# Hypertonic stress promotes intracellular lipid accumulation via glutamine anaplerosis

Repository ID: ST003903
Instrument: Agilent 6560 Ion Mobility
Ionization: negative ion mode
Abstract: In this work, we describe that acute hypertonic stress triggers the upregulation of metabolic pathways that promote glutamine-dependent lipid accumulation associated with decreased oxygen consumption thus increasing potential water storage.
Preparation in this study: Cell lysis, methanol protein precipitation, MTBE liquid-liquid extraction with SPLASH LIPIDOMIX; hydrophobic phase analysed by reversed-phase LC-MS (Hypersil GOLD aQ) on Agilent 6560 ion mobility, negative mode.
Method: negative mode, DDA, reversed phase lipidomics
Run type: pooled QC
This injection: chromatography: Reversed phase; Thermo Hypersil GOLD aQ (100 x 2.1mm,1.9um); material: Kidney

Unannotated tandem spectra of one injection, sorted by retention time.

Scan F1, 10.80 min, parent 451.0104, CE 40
246.9951	999
278.9841	956
315.9807	853
267.0020	739
202.9959	672
120.9958	651
188.0899	626
250.9918	560
164.9974	520
166.9953	428
240.9862	401
362.9929	397
169.0621	365
270.9773	315
264.9780	295
178.9963	269
299.0119	266
221.0040	245
243.8813	171
147.8087	115
390.2540	111
187.8184	82

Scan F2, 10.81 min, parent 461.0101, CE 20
185.1135	999
172.0067	908
109.0642	752
333.0183	728
293.0036	612
440.9725	581
143.0725	527
296.9962	513
168.9849	460
332.9919	400
357.0168	340
335.1643	188
277.0186	144
215.8868	131
438.9301	130
384.2743	117
242.0381	109
310.2798	100
277.7313	92
430.8750	82
432.4931	82
435.0782	73

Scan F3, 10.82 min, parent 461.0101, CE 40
230.9791	999
109.0088	874
181.0298	701
178.9909	547
106.9915	485
284.1596	470
297.0198	457
268.9826	355
221.0006	334
183.0220	239
424.4617	131
138.9989	110
177.8994	78
292.3636	75
248.1456	74
293.7529	65
288.7545	63
267.9994	61
183.0604	61
134.9529	59
458.8617	59
267.0988	59

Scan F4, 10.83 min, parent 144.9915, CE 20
107.9303	999
121.0341	762
118.0917	639
133.1496	519
135.1388	320
124.8698	284
137.9215	282
102.8623	280
139.9415	240

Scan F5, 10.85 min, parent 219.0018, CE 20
192.0354	999
132.9909	824
198.9777	539
198.9958	350
184.0651	323
178.9845	246
105.9159	210
181.7837	69
192.0877	59
199.9780	59
206.2458	55
179.8663	55
192.1118	52
199.1676	51
211.1023	51
166.0918	43
152.9383	41
120.9461	40
131.0159	40
185.1644	39
112.8801	37
162.0659	35

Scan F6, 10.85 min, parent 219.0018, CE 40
108.9895	999
166.0694	152
129.9635	128
149.8164	127
211.9825	121
210.9245	78
109.1437	73
135.1226	67
209.1620	66
166.8544	66
150.9718	61
147.1432	60
143.9498	60
162.0128	55
110.0354	54
120.8505	48
126.0574	48
147.9160	48
209.9521	48
176.8896	44
139.8678	43
149.9696	42

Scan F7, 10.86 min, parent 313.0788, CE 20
292.9835	999
206.9876	575
135.9118	113
293.0240	81
233.2128	74
256.1726	70
260.8345	70
200.8246	64
102.8764	59
244.1311	59
291.3598	54
258.1016	54
155.9591	48
195.0383	43
307.3838	43
241.0175	38
292.0427	38
310.8190	38
160.2079	33
185.2353	32
206.8054	32
211.8961	32

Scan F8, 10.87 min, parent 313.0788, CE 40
216.9935	999
104.9961	316
236.8368	176
102.1372	107
117.1265	87
217.9716	82
262.9143	77
263.1079	66
285.7317	66
165.1213	64
217.0387	56
140.8398	56
169.7908	56
216.1788	51
139.1409	46
271.3315	41
218.7885	36
252.0935	36
118.0974	34
161.0575	33
266.8885	31
277.1059	31

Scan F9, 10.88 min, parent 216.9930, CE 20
124.0324	999
169.8950	141
192.0685	134
112.8431	113
164.1500	100
147.9540	98
115.0344	95
158.1210	90
143.1890	84
153.0935	81
144.0097	77
193.8989	70
120.0869	70
157.9060	70
139.0056	64
156.8766	63
111.0113	63
189.8293	63
160.1947	56
164.9824	56
166.0022	49
174.0897	49

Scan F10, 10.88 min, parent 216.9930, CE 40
119.9007	999
148.1656	989
145.9689	663
184.0857	567
104.9533	566
159.0387	539
124.0049	518
194.8005	486
126.0692	471
210.9407	424
138.1053	382
194.9666	379
176.0401	377
160.0053	346
200.8640	336
151.0353	334
152.1498	298
172.0442	293
157.1207	290
112.8468	283
132.1685	283
133.9572	283

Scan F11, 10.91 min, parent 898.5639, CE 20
838.5380	999
327.2374	157
303.2334	153
259.2381	145
130.0588	134
320.9910	121
838.6057	120
435.9937	119
526.9822	112
100.0100	106
815.0692	99
438.0332	95
839.5479	83
259.0005	74
267.1908	70
859.0707	66
878.0158	65
880.0156	61
632.9941	58
136.8621	56
830.4356	53
609.5032	48

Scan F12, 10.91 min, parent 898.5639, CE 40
303.2305	999
327.2308	811
259.2460	472
845.0295	391
377.0457	269
135.0078	266
283.2589	258
285.2122	246
643.0237	241
479.0184	231
585.9836	224
544.9769	208
504.0098	203
757.0113	202
164.9702	202
105.0689	194
354.9866	192
693.0538	191
529.0254	185
838.5206	183
321.0229	182
548.9863	181

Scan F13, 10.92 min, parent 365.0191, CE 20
219.0017	999
181.0639	814
245.0043	740
200.9960	723
196.9998	674
221.0005	643
182.9847	559
324.9790	536
122.9881	504
193.0075	423
188.9961	298
264.9844	259
284.9903	251
280.9869	245
139.0015	133
123.0119	93
203.8015	85
219.0507	70
362.8408	66
194.1785	62
120.0759	58
301.0349	58

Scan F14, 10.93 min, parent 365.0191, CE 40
274.9922	999
190.9915	802
194.9859	714
209.0112	632
260.2509	262
166.1814	253
312.2733	210
141.9370	199
309.0422	185
203.0617	166
158.1654	166
243.7618	165
363.4106	128
188.0329	128
258.0793	110
208.1575	110
243.8328	106
206.7854	101
128.9350	100
284.2175	93
311.2972	92
129.0377	91

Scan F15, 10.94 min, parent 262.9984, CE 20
186.9970	999
199.0041	724
249.9476	301
203.2610	118
259.0856	70
119.8749	59
135.9237	55
124.9280	51
213.2597	47
247.7514	44
156.1329	44
231.9556	41
180.9029	40
151.9174	36
153.9855	36
259.3096	34
235.8106	34
181.8631	33
164.7994	33
237.9347	33
175.7957	33
179.1210	33

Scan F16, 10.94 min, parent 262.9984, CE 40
116.9955	999
128.9978	243
202.9928	183
109.9268	76
192.9561	71
150.0377	71
196.1177	70
199.8109	63
202.9240	63
143.8428	56
137.9909	55
117.0329	51
257.1087	48
203.0131	47
260.0154	43
139.1573	39
127.9381	39
138.8950	39
210.7791	39
258.0363	37
255.2220	36
119.8436	35

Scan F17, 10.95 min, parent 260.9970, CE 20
152.9973	999
111.0016	719
221.0060	694
246.8869	576
135.0042	430
180.9875	376
128.9952	267
216.9924	210
202.1175	76
160.0496	67
221.0520	67
160.8819	63
199.0155	63
225.7501	62
111.9750	60
206.7854	58
106.9214	54
140.0158	54
240.0739	54
178.8652	50
224.9510	49
191.0099	49

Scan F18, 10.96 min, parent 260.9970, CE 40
152.9960	999
171.0022	976
228.8578	277
186.9369	202
172.0954	193
181.9519	173
157.9103	162
254.0048	94
204.0150	89
187.9232	82
253.1932	81
108.8642	81
120.0150	73
178.8994	72
219.1814	72
160.1737	65
250.2974	59
223.8105	58
177.9782	56
181.9847	49
103.1093	48
226.0317	48

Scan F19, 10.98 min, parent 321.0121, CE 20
216.9882	999
232.9817	410
240.9858	371
256.9825	306
142.9900	304
149.0003	216
227.0216	127
294.7523	84
256.8018	73
263.9266	58
213.9355	57
231.8021	51
274.2600	42
247.1772	39
171.0980	39
123.8656	39
274.0355	34
127.9971	31

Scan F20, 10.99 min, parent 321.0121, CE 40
128.9972	999
164.9978	664
149.0181	455
165.2103	125
119.0533	76
165.0494	72
207.2056	62
234.1689	57
313.8974	57
105.1029	49
227.9121	49
150.1187	49
297.8545	48
302.8352	42
207.1055	42
164.9690	42
298.8973	42
129.0534	39
204.0100	38
218.7730	38
133.1450	36
183.9977	35

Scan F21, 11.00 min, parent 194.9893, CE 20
128.9939	999
151.9786	616
116.9962	422
167.1554	104
189.1166	100
138.8417	87
103.0493	82
128.0601	77
162.8059	66
112.8948	66
125.9092	49
108.1462	47
172.8625	44
174.9320	44
144.0807	38
141.9477	38
146.8692	38
158.0546	38
125.0485	33
192.0877	33
152.8487	33
169.9717	33

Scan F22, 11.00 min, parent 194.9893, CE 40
123.8846	999
105.0423	677
126.9371	194
136.1146	192
112.9206	153
146.1497	146
169.2068	140
174.9164	129
135.0054	116
171.8583	115
120.0950	102
186.9522	102
105.9234	95
116.0593	94
112.9420	82
155.8376	77
113.9409	77
148.8646	65
116.1576	64

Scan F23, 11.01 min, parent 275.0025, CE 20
254.9909	999
258.0003	666
205.0054	383
188.0098	376
120.9919	261
181.0111	184
217.8542	96
159.8517	94
121.9538	63
123.1199	41
149.9568	41
153.9467	39
218.2038	39
254.7612	39
235.1329	36
263.0910	36
231.9609	34
101.9581	34

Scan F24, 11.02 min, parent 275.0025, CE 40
128.9945	999
159.0048	574
167.0094	302
163.9925	185
254.1788	155
254.9776	107
119.8703	86
171.0070	82
258.9496	80
218.7731	69
176.9963	65
128.9626	64
189.8153	60
230.9876	60
129.0337	57
252.7176	56
137.9337	47
212.8131	47
219.7874	47
212.7525	45
163.9658	39
239.0950	36

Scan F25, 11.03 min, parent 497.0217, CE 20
332.9982	999
423.4015	883
419.3944	766
385.2980	742
349.0052	742
388.9891	692
240.9875	642
292.9847	582
351.9770	539
276.9855	534
321.2782	483
321.0228	420
372.9914	397
130.9923	393
165.0984	345
295.0023	341
132.9902	332
396.9795	329
245.0219	300
476.9934	272
268.9841	254
164.9876	242

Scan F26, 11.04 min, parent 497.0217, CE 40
216.9864	999
204.9711	911
490.5438	886
158.0040	868
222.9949	865
235.0170	822
270.9797	724
142.9919	720
264.9886	661
284.9922	657
278.9849	649
249.0368	532
120.9867	478
295.2259	367
240.9917	342
308.9780	329
293.0062	323
246.1850	311
344.9734	283
352.0252	244
247.0023	242
218.9893	230

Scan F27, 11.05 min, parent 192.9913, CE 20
173.0050	999
144.9921	708
143.9221	159
139.8266	119
147.0799	107
111.0042	90
119.0305	73
126.9726	73
140.1254	66
122.1535	66
179.1397	66
101.8636	63
171.1204	60
117.1039	60
157.1990	60
102.0740	60
128.1624	53
185.0745	53
174.0487	49
154.8496	48
162.0350	47
168.8091	47

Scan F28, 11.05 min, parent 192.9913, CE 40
181.9707	999
156.8679	844
133.1616	833
125.0420	796
132.9330	761
138.0685	749
152.0631	749
155.1353	666
152.0428	593
116.1090	500
171.8446	500
147.0125	500
188.1902	500
122.8308	430
185.1029	416

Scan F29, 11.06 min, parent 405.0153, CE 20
240.9873	999
243.0343	404
122.9874	304
193.0055	288
280.9842	285
274.9935	277
276.1695	218
270.9973	208
260.9955	192
246.9968	169
251.9949	165
291.1285	103
216.0765	62
358.1672	52
327.6706	46
300.9625	45
186.1212	45
189.1453	45
110.0756	45
261.0164	43
325.2019	43
370.1822	37

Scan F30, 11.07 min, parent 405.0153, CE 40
102.9997	999
280.9796	791
281.0035	766
178.9874	579
220.9971	542
166.9984	509
241.0024	397
135.0043	353
254.9841	352
368.3592	271
265.9926	225
356.2091	132
232.9997	107
195.9473	105
255.0887	101
379.6606	80
241.2560	75
266.0203	66
177.9331	60
185.8557	59
125.9756	58
116.1240	54

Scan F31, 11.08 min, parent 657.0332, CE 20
516.9813	999
618.0406	962
382.9974	896
381.3421	891
172.9919	848
431.0296	840
449.3279	754
433.0803	749
453.0124	739
657.0242	676
452.9849	671
109.0630	645
577.0272	641
252.9951	618
597.0632	614
207.0968	608
532.9906	607
284.0049	584
512.9966	574
445.0271	563
469.2081	492
274.2026	486

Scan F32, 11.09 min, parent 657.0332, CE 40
344.9905	999
157.0035	800
256.2015	700
157.0539	629
611.4562	603
489.0200	517
301.9952	509
213.0224	508
383.9971	502
279.0034	499
382.9954	492
203.0136	476
604.5276	434
409.0504	421
432.0110	416
281.1803	401
365.9935	392
423.3819	392
472.9791	391
389.0006	383
340.9941	360
356.9612	352

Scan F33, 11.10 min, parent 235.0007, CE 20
166.9944	999
161.0411	587
207.0405	396
129.1680	234
144.9458	180
135.0216	153
129.9831	153
103.8804	126
135.1024	126
208.2278	126
229.2156	110
188.0901	108
195.1208	108
198.1875	91
127.0779	90
129.0490	86
230.0691	83
101.0789	82
114.9729	81
212.0126	73
102.8870	72
189.0545	72

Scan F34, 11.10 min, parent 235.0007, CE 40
134.0396	999
206.0611	285
188.8633	152
229.0998	142
185.2353	105
153.1454	86
171.0025	86
138.9892	85
154.1150	85
191.8084	76
202.0681	76
123.1373	74
112.1017	69
230.0269	67
167.8438	66
147.8356	57
129.0079	57
146.1447	51
113.0537	48
109.0638	47

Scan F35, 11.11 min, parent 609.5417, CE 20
609.5466	999
239.9345	111
333.9885	106
255.1245	100
173.0470	98
293.1961	95
517.2948	94
169.0492	91
373.8581	91
549.4828	90
549.5206	89
467.3510	84
415.0584	79
535.5065	73
144.0718	71
397.9935	70
357.0083	69
112.0476	68
549.4532	68
348.9890	68
526.9973	67
389.0000	67

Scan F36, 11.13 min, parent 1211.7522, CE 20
1175.7706	999
745.4968	409
1176.7762	387
1211.7485	283
1194.0525	107
333.1510	107
625.3737	106
746.5082	100
719.4825	98
631.0037	98
317.1160	84
766.6253	81
1079.8184	77
1193.0087	75
340.2120	73
581.0394	69
434.9995	66
795.5128	66
791.3579	63
1191.1034	62
1072.0095	60
855.7455	60

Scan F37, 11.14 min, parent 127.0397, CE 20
100.4995	999
113.7200	925
103.7741	661
102.7178	621
124.7804	580
114.0688	503
119.6116	414
109.4854	378
103.8910	375
111.0260	372
112.7885	253
108.7627	249
118.1635	248
105.1742	207
121.4423	207

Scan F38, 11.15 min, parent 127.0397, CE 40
101.5512	999
114.3252	537
106.6088	499
106.8818	367
109.4381	266
111.1432	166
117.1829	166

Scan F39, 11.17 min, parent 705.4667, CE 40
253.2135	999
241.2166	781
267.2325	776
101.0102	419
283.1303	366
227.1999	294
509.4095	277
606.9890	250
380.0130	243
643.6059	230
585.4321	227
507.3681	208
228.9885	203
577.5146	203
309.0650	191
687.5812	190
252.0045	176
435.3774	174
591.5781	170
311.1693	160
331.0172	153
481.2525	148

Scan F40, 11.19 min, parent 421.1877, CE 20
256.9865	999
349.1884	608
126.0542	332
273.1637	285
385.3177	239
203.2067	220
329.3152	179
199.1901	177
145.1594	167
212.9856	154
292.9703	121
324.2747	116
412.1603	114
249.2037	113
376.9566	105
411.3475	97
201.8619	97
365.2222	91
257.0414	90
266.7693	89
160.2079	83
140.9265	82

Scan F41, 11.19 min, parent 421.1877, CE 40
158.1337	999
229.1212	828
221.0015	594
224.9984	552
180.9917	552
218.0149	417
117.0163	347
123.0813	86
206.0212	81
145.0086	80
389.9458	79
348.3720	75
132.0804	70
333.7081	70
362.2053	69
131.8969	65
221.0390	52
225.8018	52
256.2784	52
348.7939	46
338.2329	41
218.0589	40

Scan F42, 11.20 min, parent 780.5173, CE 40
130.0549	999
251.0024	849
102.9960	744
125.0948	737
462.2899	734
552.3212	715
319.2271	707
436.2844	684
482.3192	678
269.2176	576
281.2484	560
301.2122	551
187.0233	551
201.1105	549
761.6945	528
497.0039	449
470.9924	447
303.2345	404
152.9909	392
255.2351	386
389.1157	379
334.0264	374

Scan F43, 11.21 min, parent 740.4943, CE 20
187.0958	999
137.0621	987
591.4890	876
321.2395	777
320.2332	684
356.9767	670
227.1997	629
649.5389	579
477.0320	563
109.0642	549
460.2796	534
720.0558	469
466.3546	437
327.2057	416
696.5264	378
553.0087	378
318.2093	371
530.9861	362
509.0230	354
239.1974	336
535.9804	334
660.0023	330

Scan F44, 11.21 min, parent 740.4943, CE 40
279.2295	999
281.2474	769
303.2356	568
204.1829	531
112.0151	513
155.0308	453
123.0107	415
417.9970	407
351.8534	392
305.2523	389
295.2251	374
224.0305	366
152.9935	347
205.1801	344
141.0942	329
325.9935	314
320.2257	311
392.0043	296
230.0706	296
253.2217	293
311.1721	293
240.2027	285

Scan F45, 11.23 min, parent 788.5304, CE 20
788.5236	999
701.5144	870
462.2982	496
437.2675	449
187.0089	319
248.0274	293
541.9948	290
481.0059	257
317.2086	246
419.2568	216
169.9710	215
305.1176	193
554.9143	170
283.2620	170
444.2860	163
532.4457	156
702.1217	155
770.0964	151
536.0611	145
214.9907	141
112.9834	140
327.2281	136

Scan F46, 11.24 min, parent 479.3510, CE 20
113.0588	999
181.0554	979
211.0204	968
147.9339	674
101.0230	632
332.0136	563
210.0066	528
359.0160	408
267.0047	312
401.0358	299
119.0486	256
277.1834	236
335.0544	227
459.9875	215
314.9886	190
125.0901	160
301.9223	127
215.2137	105
393.1026	97
400.0578	90
228.9841	80
112.9325	76

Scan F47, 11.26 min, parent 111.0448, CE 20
104.7219	999
100.8937	840
107.8401	349

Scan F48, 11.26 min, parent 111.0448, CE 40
103.3038	999
101.7792	627
108.4427	613
100.1478	562
102.0494	392
107.3311	392
100.1548	282

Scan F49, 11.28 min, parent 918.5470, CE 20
409.2365	999
858.5202	586
241.2167	300
616.0184	149
585.0001	136
208.9825	123
874.7801	123
420.0105	118
466.2949	113
549.0236	112
572.5052	101
540.9720	96
606.9910	95
739.0573	94
692.0779	91
831.0649	87
450.9787	84
733.0683	79
918.5493	72
199.2412	69
508.4456	68
778.0774	67

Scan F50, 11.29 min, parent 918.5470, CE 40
241.2161	999
409.2332	456
281.2495	117
185.0230	94
666.0344	92
283.9959	84
269.1717	83
205.1598	82
551.0741	82
346.0453	80
137.0573	73
872.5518	69
390.3102	67
152.9998	67
750.9536	67
345.2647	61
694.0297	60
423.9618	58
799.0919	56
318.0021	52
535.0475	49
730.0800	48

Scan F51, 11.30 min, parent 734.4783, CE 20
734.4781	999
301.2180	833
253.2131	684
225.1861	491
112.9843	472
319.1637	456
500.9906	423
450.2430	408
167.0667	357
715.6167	352
566.0762	350
196.0355	318
619.1292	300
518.1036	287
107.0522	273
674.4798	266
270.2503	254
533.9763	252
480.9949	251
467.0158	233
313.0045	220
220.9773	218

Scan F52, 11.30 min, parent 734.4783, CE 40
253.2175	999
473.0217	658
196.0336	594
121.0278	593
192.9848	559
351.0204	543
221.9750	499
333.2336	490
540.9702	485
229.2061	424
588.5724	390
239.2001	365
535.9922	363
130.9885	336
257.2259	302
337.2750	299
421.3740	287
447.0299	281
467.9958	270
316.9984	256
284.9933	229
701.2498	213

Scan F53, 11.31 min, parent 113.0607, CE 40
111.0699	999
102.2216	887
108.7736	887
101.9932	665

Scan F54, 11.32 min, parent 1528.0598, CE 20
1528.0619	999
798.5306	945
719.5381	859
774.5297	798
747.5508	756
542.0950	719
748.5135	690
686.5320	669
824.5504	621
826.5427	587
749.5120	553
687.5425	524
518.9997	490
746.5457	470
740.0510	456
828.5114	430
825.5331	411
187.0607	390
1492.1272	370
1465.2639	325
1485.1061	324
824.5028	320

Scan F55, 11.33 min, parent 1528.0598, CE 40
764.5215	999
688.4906	559
687.5336	349
745.4999	340
738.5090	334
809.0061	276
253.2119	240
798.5270	235
1055.8744	222
1359.5388	206
748.5513	203
824.5325	201
1404.1313	188
766.5197	155
561.6990	151
1301.4469	151
765.5068	149
746.5088	148
305.3205	137
106.6486	131
688.4074	130
1096.5125	116

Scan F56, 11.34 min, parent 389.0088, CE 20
170.9760	999
295.9529	930
305.0294	796
372.9832	522
259.0026	440
250.9915	412
255.0345	398
300.9837	320
286.7788	278
210.7741	168
293.9297	122
270.2216	116
299.6732	106
214.9182	83
163.8367	82
278.1429	73
387.4773	73
226.0911	69
308.2438	68
356.1238	68
205.1438	64
284.1061	63

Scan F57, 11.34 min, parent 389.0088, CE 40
198.9983	999
162.0104	787
104.9953	776
176.9861	740
178.9925	604
212.9959	580
354.9785	554
202.9922	497
244.9829	492
327.9977	429
175.0038	327
284.9976	163
309.7289	152
355.0093	118
168.8181	118
171.9401	118
369.8612	113
128.8521	113
246.8332	100
282.3216	90
173.1140	86
223.7481	84

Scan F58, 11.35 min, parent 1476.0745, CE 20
745.5437	999
746.5519	945
775.5345	562
771.5167	558
685.5257	459
1476.0762	459
745.4949	379
1384.4287	284
774.5275	233
1266.0552	215
686.5297	212
772.5119	208
1330.1016	173
714.4880	164
1069.1327	152
747.5416	127
746.4879	122
270.2161	116
687.5232	112
1402.9956	108
746.7299	108
1396.1324	104

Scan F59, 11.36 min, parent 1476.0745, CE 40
685.5289	999
686.5306	987
771.5200	289
745.5024	269
745.5547	207
772.5141	180
113.0624	170
184.9857	102
655.9980	99
828.9111	96
859.6040	94
667.0298	89
1372.2063	83
687.4828	83
279.2299	82
492.2772	77
746.5096	75
291.0043	73
715.5000	69
714.5045	60
252.2439	59
909.3060	58

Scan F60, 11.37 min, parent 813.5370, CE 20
112.9855	999
121.0652	168
253.2153	161
745.5014	140
316.9977	124
813.5295	122
386.9736	114
653.0007	110
486.9919	105
450.9980	97
303.2246	90
714.5031	90
685.4915	86
623.0107	82
629.0329	80
515.9852	71
610.9880	70
746.5978	67
767.7064	66
685.5305	66
749.0439	65
793.0665	62
